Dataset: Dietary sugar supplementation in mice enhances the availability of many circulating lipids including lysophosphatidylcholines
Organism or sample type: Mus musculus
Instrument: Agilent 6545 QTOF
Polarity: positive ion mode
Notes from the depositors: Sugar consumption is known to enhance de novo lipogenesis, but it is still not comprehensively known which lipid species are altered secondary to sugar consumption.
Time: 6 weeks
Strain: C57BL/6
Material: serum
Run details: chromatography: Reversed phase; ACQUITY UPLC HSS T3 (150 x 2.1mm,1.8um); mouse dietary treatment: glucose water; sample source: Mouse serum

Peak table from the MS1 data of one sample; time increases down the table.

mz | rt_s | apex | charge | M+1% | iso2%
163.1 | 1464 | 1.4e3 | - | - | -
866.8 | 1464 | 3.1e2 | - | - | -
151.1 | 1465 | 1.2e3 | - | - | -
299.3 | 1465 | 9.5e2 | - | - | -
391.3 | 1465 | 3.0e2 | - | - | -
151.1 | 1466 | 1.7e3 | - | - | -
285.3 | 1466 | 1.0e3 | - | - | -
395.4 | 1466 | 2.8e2 | - | - | -
261.3 | 1466 | 1.5e3 | - | - | -
159.1 | 1466 | 1.2e3 | - | - | -
221.2 | 1466 | 1.2e3 | - | - | -
187.1 | 1466 | 9.8e2 | - | - | -
663.5 | 1466 | 5.1e2 | - | - | -
647.6 | 1466 | 5.1e2 | - | - | -
440.4 | 1466 | 4.9e2 | - | - | -
241.2 | 1466 | 4.1e2 | - | - | -
246.2 | 1466 | 3.3e2 | - | - | -
313.3 | 1467 | 1.3e3 | - | - | -
235.2 | 1467 | 1.3e3 | - | - | -
1315.2 | 1467 | 8.3e2 | 1 | 78 | -
150.1 | 1467 | 8.2e2 | - | - | -
836.7 | 1467 | 6.7e2 | - | - | -
262.3 | 1467 | 5.4e2 | - | - | -
255.2 | 1467 | 5.3e2 | - | - | -
737.7 | 1467 | 4.6e2 | - | - | -
396.3 | 1467 | 2.6e2 | - | - | -
207.2 | 1467 | 1.5e3 | - | - | -
367.3 | 1467 | 5.5e2 | - | - | -
173.1 | 1467 | 5.4e2 | - | - | -
301.3 | 1467 | 3.6e2 | - | - | -
179.2 | 1468 | 1.5e3 | - | - | -
271.2 | 1468 | 8.5e2 | - | - | -
218.2 | 1468 | 6.9e2 | - | - | -
327.3 | 1468 | 4.3e2 | - | - | -
736.7 | 1468 | 3.3e2 | - | - | -
810.8 | 1468 | 3.2e2 | - | - | -
563.5 | 1468 | 3.1e2 | - | - | -
836.8 | 1469 | 1.4e3 | 1 | 66 | -
888.8 | 1470 | 1.4e3 | 1 | 72 | -
151.1 | 1471 | 6.8e2 | - | - | -
1044.0 | 1471 | 7.9e2 | 1 | 92 | -
239.2 | 1471 | 3.0e2 | - | - | -
947.9 | 1471 | 2.9e2 | - | - | -
890.8 | 1472 | 3.9e2 | - | - | -
880.8 | 1472 | 9.9e2 | 1 | 66 | -
1043.0 | 1472 | 3.8e2 | - | - | -
1055.9 | 1472 | 3.2e2 | - | - | -
1017.0 | 1473 | 1.0e3 | - | - | -
911.8 | 1473 | 4.1e2 | - | - | -
1346.2 | 1473 | 1.5e3 | 1 | 100 | -
990.9 | 1473 | 9.7e2 | 1 | 71 | -
1029.0 | 1473 | 8.7e2 | 1 | 77 | -
950.9 | 1473 | 6.1e2 | 1 | 63 | -
701.6 | 1473 | 3.8e2 | - | - | -
990.9 | 1473 | 3.5e2 | - | - | -
723.6 | 1474 | 1.4e3 | 1 | 43 | -
1372.2 | 1474 | 9.8e2 | 1 | 95 | -
1034.9 | 1474 | 8.7e2 | 1 | 71 | -
714.6 | 1474 | 7.7e2 | - | - | -
960.9 | 1474 | 6.1e2 | - | - | -
914.9 | 1474 | 5.7e2 | - | - | -
1022.9 | 1474 | 4.7e2 | - | - | -
984.9 | 1474 | 4.1e2 | 1 | 95 | -
936.6 | 1474 | 3.2e2 | - | - | -
283.3 | 1474 | 1.3e3 | - | - | -
1008.9 | 1474 | 9.8e2 | 1 | 98 | -
937.8 | 1474 | 5.5e2 | - | - | -
713.6 | 1474 | 4.6e2 | - | - | -
943.8 | 1474 | 4.6e2 | - | - | -
656.4 | 1474 | 2.5e2 | - | - | -
478.4 | 1475 | 4.3e2 | - | - | -
980.6 | 1475 | 2.9e2 | - | - | -
996.6 | 1475 | 2.5e2 | - | - | -
765.6 | 1476 | 4.9e2 | - | - | -
283.3 | 1476 | 1.2e3 | - | - | -
744.7 | 1476 | 9.1e2 | - | - | -
876.8 | 1476 | 3.4e2 | - | - | -
745.7 | 1476 | 7.9e2 | - | - | -
1334.2 | 1476 | 4.8e2 | 1 | 93 | -
850.8 | 1476 | 4.1e2 | - | - | -
385.4 | 1477 | 8.9e2 | - | - | -
502.4 | 1477 | 3.7e2 | - | - | -
920.9 | 1478 | 1.0e3 | 1 | 63 | -
1055.9 | 1478 | 4.5e2 | - | - | -
1322.2 | 1478 | 3.6e2 | 1 | 96 | -
946.9 | 1478 | 1.2e3 | 1 | 68 | -
381.4 | 1478 | 8.7e2 | - | - | -
1336.2 | 1478 | 3.7e2 | - | - | -
1349.2 | 1479 | 5.4e2 | - | - | -
281.3 | 1479 | 4.9e2 | - | - | -
239.2 | 1479 | 3.1e2 | - | - | -
711.6 | 1479 | 3.4e2 | - | - | -
652.6 | 1479 | 3.0e2 | - | - | -
283.3 | 1480 | 1.4e3 | - | - | -
972.9 | 1480 | 5.3e2 | 1 | 71 | -
382.4 | 1480 | 2.9e2 | - | - | -
941.9 | 1480 | 3.3e2 | - | - | -
864.5 | 1480 | 3.1e2 | - | - | -
820.5 | 1481 | 3.1e2 | - | - | -
869.8 | 1482 | 5.4e2 | - | - | -
